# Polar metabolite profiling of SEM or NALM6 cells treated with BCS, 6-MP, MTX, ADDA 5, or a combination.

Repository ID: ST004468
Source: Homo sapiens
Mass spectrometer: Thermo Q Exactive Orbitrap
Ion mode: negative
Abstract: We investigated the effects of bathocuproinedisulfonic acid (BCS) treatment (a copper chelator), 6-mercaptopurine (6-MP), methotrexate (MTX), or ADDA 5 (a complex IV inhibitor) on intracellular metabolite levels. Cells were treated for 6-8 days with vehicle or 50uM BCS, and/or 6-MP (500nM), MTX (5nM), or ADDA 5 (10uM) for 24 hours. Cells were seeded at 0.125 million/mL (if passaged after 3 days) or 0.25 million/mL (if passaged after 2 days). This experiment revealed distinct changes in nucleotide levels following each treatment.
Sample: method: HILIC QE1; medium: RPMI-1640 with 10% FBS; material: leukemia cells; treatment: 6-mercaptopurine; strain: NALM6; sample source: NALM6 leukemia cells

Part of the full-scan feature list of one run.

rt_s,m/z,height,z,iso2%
319,228.013,6.5e6,1,9
320,272.003,2.0e6,-,-
320,112.954,1.9e6,-,-
320,169.008,1.6e6,-,-
320,168.013,1.2e6,-,-
320,144.997,9.8e5,-,-
320,121.030,5.4e5,-,-
321,391.034,4.8e6,-,-
321,99.009,2.8e6,-,-
323,181.026,5.9e5,-,-
325,128.035,3.2e6,-,-
325,83.025,1.0e6,-,-
325,302.985,6.0e5,-,-
325,197.977,5.5e5,-,-
328,272.003,2.9e6,1,-
328,228.993,6.4e5,-,-
328,148.033,5.6e5,-,-
329,269.040,7.3e6,1,5
329,410.961,6.3e6,-,-
329,555.021,6.2e6,1,6
329,593.960,5.7e6,-,-
329,426.938,5.4e6,1,10
329,260.993,5.2e6,1,10
329,335.017,3.4e6,-,-
329,537.010,3.3e6,1,-
329,217.021,3.2e6,-,-
329,390.038,2.5e6,-,-
329,167.994,2.1e6,-,-
329,586.993,2.0e6,1,-
329,277.961,2.0e6,-,-
329,382.966,1.9e6,-,-
329,112.954,1.7e6,-,-
329,378.971,1.5e6,-,-
329,365.976,1.5e6,-,-
329,289.038,1.5e6,-,-
329,277.991,1.4e6,-,-
329,316.040,1.3e6,1,-
329,350.010,1.3e6,-,-
329,307.003,1.3e6,1,-
329,246.023,1.3e6,-,-
329,373.022,1.3e6,-,-
329,170.010,1.3e6,-,-
329,212.057,1.2e6,-,-
329,338.976,1.1e6,-,-
329,278.984,1.1e6,-,-
329,379.979,1.1e6,-,-
329,245.016,1.1e6,-,-
329,261.010,1.0e6,-,-
329,350.993,1.0e6,-,-
329,760.966,1.0e6,-,-
329,233.972,1.0e6,-,-
329,144.997,9.2e5,-,-
329,306.020,8.7e5,1,-
329,595.956,8.7e5,-,-
329,398.956,8.5e5,-,-
329,98.743,7.9e5,-,-
329,351.012,7.4e5,1,-
329,366.987,6.3e5,1,-
329,412.955,6.1e5,-,-
329,597.955,5.9e5,-,-
329,284.845,5.9e5,-,-
329,292.965,5.9e5,-,-
329,627.945,5.7e5,-,-
331,273.977,9.0e5,-,-
331,135.030,5.4e6,-,-
331,138.002,4.9e6,-,-
331,229.977,2.6e6,1,19
331,217.977,1.9e6,-,-
331,350.976,1.8e6,-,-
331,115.004,1.7e6,-,-
331,124.988,1.6e6,-,-
331,75.009,1.5e6,-,-
331,198.004,1.5e6,-,-
331,107.991,1.1e6,-,-
331,367.007,9.0e5,-,-
331,303.975,8.4e5,1,-
331,460.961,7.4e5,-,-
331,232.974,7.1e5,-,-
331,212.998,6.6e5,-,-
331,172.002,6.2e5,-,-
331,151.994,5.9e5,-,-
331,139.989,5.4e5,-,-
333,426.955,8.0e6,1,7
333,261.967,6.9e6,1,5
333,106.996,6.2e6,-,-
333,229.987,5.3e6,1,9
333,139.994,4.8e6,-,-
333,625.950,4.8e6,1,-
333,492.933,4.6e6,1,11
333,277.944,4.6e6,-,-
333,338.976,4.4e6,-,-
333,292.983,3.8e6,-,-
333,549.970,3.8e6,-,-
333,275.980,3.7e6,-,-
333,444.966,3.1e6,-,-
333,201.982,2.9e6,-,-
333,215.997,2.5e6,-,-
333,609.954,2.5e6,-,-
333,185.969,2.2e6,-,-
333,120.999,2.1e6,-,-
333,261.949,2.0e6,-,-
333,261.981,2.0e6,-,-
333,563.986,1.8e6,-,-
333,442.951,1.5e6,-,-
333,291.009,1.3e6,-,-
333,444.949,1.2e6,-,-
333,411.965,1.2e6,-,-
333,244.008,1.2e6,-,-
333,135.986,1.1e6,-,-
333,412.975,1.1e6,-,-
333,591.945,9.4e5,-,-
333,812.920,9.3e5,-,-
333,291.975,8.5e5,-,-
333,673.937,7.9e5,-,-
333,217.987,7.9e5,-,-
333,561.970,7.9e5,-,-
333,243.024,7.6e5,-,-
333,338.959,7.4e5,-,-
333,233.982,6.7e5,-,-
333,547.954,6.4e5,-,-
333,150.002,6.2e5,-,-
333,290.991,6.1e5,-,-
333,243.990,6.1e5,-,-
333,579.981,5.4e5,-,-
336,145.014,8.0e6,-,-
336,228.013,7.0e6,1,4
336,190.036,6.5e6,-,-
336,85.030,6.2e6,1,-
336,347.026,6.0e6,1,-
336,758.967,4.5e6,1,-
336,383.048,3.7e6,1,2
336,272.003,3.2e6,-,-
336,102.020,3.1e6,-,-
336,87.009,3.0e6,-,-
336,83.014,2.9e6,-,-
336,172.025,2.8e6,-,-
336,101.025,2.8e6,-,-
336,177.041,2.4e6,-,-
336,726.994,2.4e6,-,-
336,165.041,2.2e6,-,-
336,226.997,1.9e6,1,-
336,127.004,1.9e6,-,-
336,216.015,1.8e6,-,-
336,71.014,1.6e6,-,-
336,365.037,1.5e6,1,-
336,209.031,1.5e6,-,-
336,142.015,1.3e6,-,-
336,163.025,1.3e6,-,-
336,364.053,1.2e6,1,-
336,207.051,1.2e6,-,-
336,110.025,1.1e6,-,-
336,208.986,9.9e5,-,-
336,126.020,9.5e5,-,-
336,117.019,8.0e5,-,-
336,401.058,7.5e5,1,-
336,219.015,6.1e5,-,-
336,319.004,5.8e5,-,-
342,228.013,6.2e6,-,-
342,641.945,4.7e6,1,13
342,383.048,3.2e6,-,-
342,350.976,3.0e6,1,9
342,272.003,2.8e6,1,-
342,229.977,1.8e6,1,-
342,625.950,1.8e6,-,-
342,229.987,1.5e6,1,17
342,226.997,1.5e6,-,-
342,366.971,1.3e6,1,-
342,261.949,1.0e6,-,-
342,365.036,9.7e5,-,-
342,492.934,7.4e5,-,-
342,277.961,6.1e5,-,-
342,403.009,6.0e5,-,-
342,476.956,5.6e5,-,-
344,167.994,5.5e5,-,-
345,391.034,7.4e6,-,-
345,228.013,6.3e6,1,-
345,269.040,6.0e6,-,-
345,364.991,5.8e6,-,-
345,175.025,3.4e6,-,-
345,122.086,2.7e6,-,-
345,335.017,2.5e6,-,-
345,409.044,2.3e6,1,-
345,138.002,2.2e6,-,-
345,277.944,2.2e6,1,-
345,116.072,1.9e6,-,-
345,390.038,1.8e6,-,-
345,426.938,1.6e6,-,-
345,217.021,1.5e6,-,-
345,350.976,1.5e6,-,-
345,229.987,1.5e6,-,-
345,109.041,9.9e5,-,-
345,246.023,7.6e5,-,-
345,363.038,7.1e5,-,-
345,187.022,6.8e5,-,-
345,330.047,6.7e5,1,-
345,373.022,6.7e5,-,-
345,408.048,6.0e5,-,-
345,276.073,5.4e5,-,-
347,593.960,1.6e6,1,-
347,141.018,7.4e5,-,-
